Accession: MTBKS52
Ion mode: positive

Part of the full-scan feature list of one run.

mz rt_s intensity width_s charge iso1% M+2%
159.968 346 1.0e1 5 - - -
1429.084 347 5.3e1 4 - - -
145.934 347 7.1e0 7 - - -
595.280 348 1.0e1 3 - - -
141.962 348 4.2e1 7 - - -
890.322 348 2.1e1 5 - - -
169.983 348 1.8e1 4 - - -
158.007 348 1.8e1 8 - - -
1126.261 348 1.6e1 5 - - -
219.104 349 2.7e1 5 - - -
1050.533 349 2.2e1 4 - - -
581.150 349 1.7e1 6 - - -
112.015 350 2.2e1 8 - - -
1128.259 350 9.1e0 4 - - -
890.837 350 1.5e1 9 - - -
100.510 350 1.3e1 3 - - -
227.026 351 3.6e1 4 - - -
226.067 351 1.4e1 3 - - -
775.206 353 2.5e1 4 - - -
115.965 353 1.3e1 5 - - -
237.964 353 5.1e1 5 - - -
121.032 353 3.4e1 4 - - -
111.983 353 1.1e1 3 - - -
232.979 353 1.0e1 2 - - -
1049.585 354 1.2e1 4 - - -
689.222 355 2.2e1 5 - - -
515.248 355 1.8e1 3 - - -
1278.843 355 2.0e1 3 - - -
130.969 356 4.8e1 14 - - -
1707.607 356 1.7e1 3 - - -
717.207 356 2.0e1 5 - - -
687.207 357 3.6e1 6 - - -
1471.246 357 2.0e1 4 - - -
111.979 357 1.3e1 4 - - -
112.020 357 1.9e1 12 - - -
154.998 358 1.4e1 4 - - -
1137.105 358 2.8e1 4 - - -
156.971 359 9.1e0 5 - - -
211.134 360 1.9e1 4 - - -
141.961 360 3.6e1 8 - - -
598.162 361 9.1e0 3 - - -
631.161 361 2.8e1 3 - - -
115.968 361 1.8e1 8 - - -
469.116 362 3.6e1 5 - - -
141.966 363 3.5e1 4 - - -
1490.907 363 9.9e0 3 - - -
775.213 363 3.9e1 4 - - -
527.164 363 1.6e1 3 - - -
114.974 364 1.2e1 7 - - -
112.017 364 2.1e1 9 - - -
331.088 365 1.8e1 7 - - -
331.096 365 2.6e1 5 - - -
393.091 366 1.6e1 4 - - -
709.252 366 1.4e1 5 - - -
639.178 366 8.8e0 3 - - -
671.218 367 2.1e1 4 - - -
711.186 367 9.1e0 4 - - -
186.963 367 3.9e1 14 - - -
110.019 368 1.9e1 4 - - -
111.523 368 1.0e1 4 - - -
797.284 368 8.1e0 7 - - -
111.983 370 1.7e1 11 - - -
145.934 370 1.3e1 5 - - -
128.954 372 5.3e1 46 - - -
823.348 372 2.5e1 4 - - -
177.059 372 1.1e1 3 - - -
659.207 372 2.3e1 4 - - -
141.963 373 4.7e1 12 - - -
171.998 373 1.1e1 3 - - -
156.978 373 1.3e1 6 - - -
342.316 374 5.0e1 5 - - -
186.965 374 3.4e1 7 - - -
154.994 374 1.8e1 5 - - -
111.522 374 8.1e0 3 - - -
182.994 374 7.4e0 4 - - -
143.958 374 7.1e0 6 - - -
271.188 375 1.0e1 4 - - -
115.964 376 1.0e1 3 - - -
158.007 376 2.2e1 6 - - -
509.154 376 1.7e1 4 - - -
169.979 377 1.9e1 7 - - -
399.210 378 4.6e1 3 - - -
161.138 378 3.1e1 4 - - -
401.172 378 1.3e1 3 - - -
613.166 379 2.5e1 4 - - -
171.995 379 9.1e0 6 - - -
130.010 379 7.1e0 9 - - -
670.201 380 1.8e1 5 - - -
102.013 380 1.0e1 6 - - -
154.999 381 1.8e1 6 - - -
110.021 382 1.7e1 16 - - -
111.525 382 8.1e0 4 - - -
547.292 383 3.9e1 4 - - -
169.985 384 1.5e1 4 - - -
419.111 387 5.1e1 5 - - -
729.212 387 4.1e1 5 - - -
730.238 387 2.1e1 4 - - -
100.510 387 1.5e1 18 - - -
102.016 387 1.0e1 6 - - -
130.968 388 5.3e1 4 - - -
